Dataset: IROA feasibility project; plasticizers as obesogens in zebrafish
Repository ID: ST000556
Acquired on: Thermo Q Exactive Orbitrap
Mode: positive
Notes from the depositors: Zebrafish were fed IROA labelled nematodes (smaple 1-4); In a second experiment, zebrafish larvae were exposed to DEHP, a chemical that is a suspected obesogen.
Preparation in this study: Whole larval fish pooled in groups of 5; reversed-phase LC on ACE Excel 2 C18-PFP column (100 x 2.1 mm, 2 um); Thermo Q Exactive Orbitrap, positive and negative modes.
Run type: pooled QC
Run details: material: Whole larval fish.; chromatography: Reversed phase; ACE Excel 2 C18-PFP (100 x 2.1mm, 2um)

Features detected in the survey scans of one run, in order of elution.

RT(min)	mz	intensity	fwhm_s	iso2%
16.41	90.526	8.8e4	2	-
16.42	405.262	3.9e4	5	-
16.43	85.076	1.1e5	1	-
16.46	85.076	1.3e5	1	-
16.49	179.070	5.6e4	3	-
16.49	434.466	3.6e4	4	-
16.49	90.526	8.8e4	10	-
16.52	85.076	1.2e5	1	-
16.55	433.984	3.8e4	5	-
16.55	81.520	3.5e4	9	-
16.56	88.076	1.2e5	12	-
16.58	99.531	1.1e5	36	-
16.60	90.526	8.8e4	4	-
16.60	81.520	3.7e4	5	-
16.61	88.076	1.2e5	3	-
16.62	167.033	7.3e4	6	-
16.62	113.132	3.5e4	7	-
16.62	393.289	1.5e5	6	-
16.62	279.158	1.5e5	7	-
16.62	422.327	5.5e4	6	-
16.63	436.340	5.0e4	6	-
16.64	71.086	5.6e4	7	-
16.64	429.240	4.2e4	6	-
16.66	90.526	8.4e4	2	-
16.69	223.063	1.6e5	3	-
16.69	593.159	3.8e4	3	38
16.70	633.146	3.1e5	3	42
16.70	371.100	2.1e5	3	19
16.70	445.120	1.1e5	4	30
16.70	642.211	3.4e4	3	-
16.72	81.520	4.9e4	3	-
16.72	402.357	4.8e4	6	-
16.73	90.526	9.1e4	6	-
16.76	369.351	2.3e5	121	-
16.79	90.526	1.0e5	11	-
16.80	167.100	9.0e4	74	-
16.81	198.861	4.4e4	27	-
16.81	776.228	3.7e4	10	-
16.82	81.521	6.2e4	7	-
16.83	90.976	2.9e5	34	-
16.83	248.169	1.5e5	81	-
16.83	131.533	1.3e5	1	-
16.83	90.507	6.0e4	1	-
16.83	167.012	5.8e4	20	-
16.83	184.986	5.8e4	1	-
16.83	111.522	5.6e4	1	-
16.83	132.531	4.4e4	1	-
16.83	99.512	4.3e4	1	-
16.83	113.017	4.2e4	1	-
16.83	102.535	4.1e4	14	-
16.83	81.045	8.5e4	16	-
16.85	81.521	5.0e4	1	-
16.87	165.925	3.4e4	50	-
16.88	115.086	4.7e4	34	-
16.88	172.152	3.5e4	72	-
16.88	226.951	1.3e5	32	-
16.88	139.097	4.0e4	19	-
16.89	370.354	6.7e4	117	-
16.89	330.204	8.4e4	54	-
16.90	130.061	4.6e4	70	-
16.90	218.919	4.5e4	26	-
16.90	196.864	4.4e4	28	-
16.90	160.087	3.4e4	16	-
16.90	137.107	3.7e4	19	-
16.91	81.520	6.2e4	4	-
16.92	705.583	3.6e4	34	-
16.92	165.113	2.5e5	70	-
16.92	100.076	3.6e4	43	-
16.92	703.560	3.5e4	33	-
16.94	111.066	1.4e5	19	-
16.94	230.140	8.1e4	33	-
16.94	82.945	5.4e4	35	-
16.94	88.076	1.7e5	22	-
16.94	216.922	1.3e5	30	-
16.95	206.893	5.2e4	24	-
16.95	94.065	9.6e4	25	-
16.96	122.547	1.3e5	20	-
16.96	107.967	1.2e5	114	-
16.96	72.081	5.7e4	20	-
16.97	74.096	6.1e4	34	-
16.97	289.177	4.3e4	34	-
16.97	84.081	4.2e4	206	-
16.98	123.092	1.4e5	22	-
16.98	353.218	5.6e4	23	-
16.98	133.076	5.6e4	19	-
16.98	141.102	5.1e4	31	-
16.98	225.135	4.7e4	34	-
16.98	721.574	4.3e4	19	-
16.98	122.096	4.0e4	20	-
16.98	108.081	8.8e4	20	-
16.98	104.107	8.4e4	27	-
16.98	206.140	5.1e4	21	-
16.98	100.112	3.7e4	35	-
16.99	81.521	5.4e4	1	-
16.99	146.980	2.3e5	48	-
16.99	71.060	7.5e4	66	-
17.00	87.055	7.6e4	43	-
17.00	177.113	6.0e4	62	-
17.00	162.102	3.7e4	14	-
17.01	84.058	6.4e4	56	-
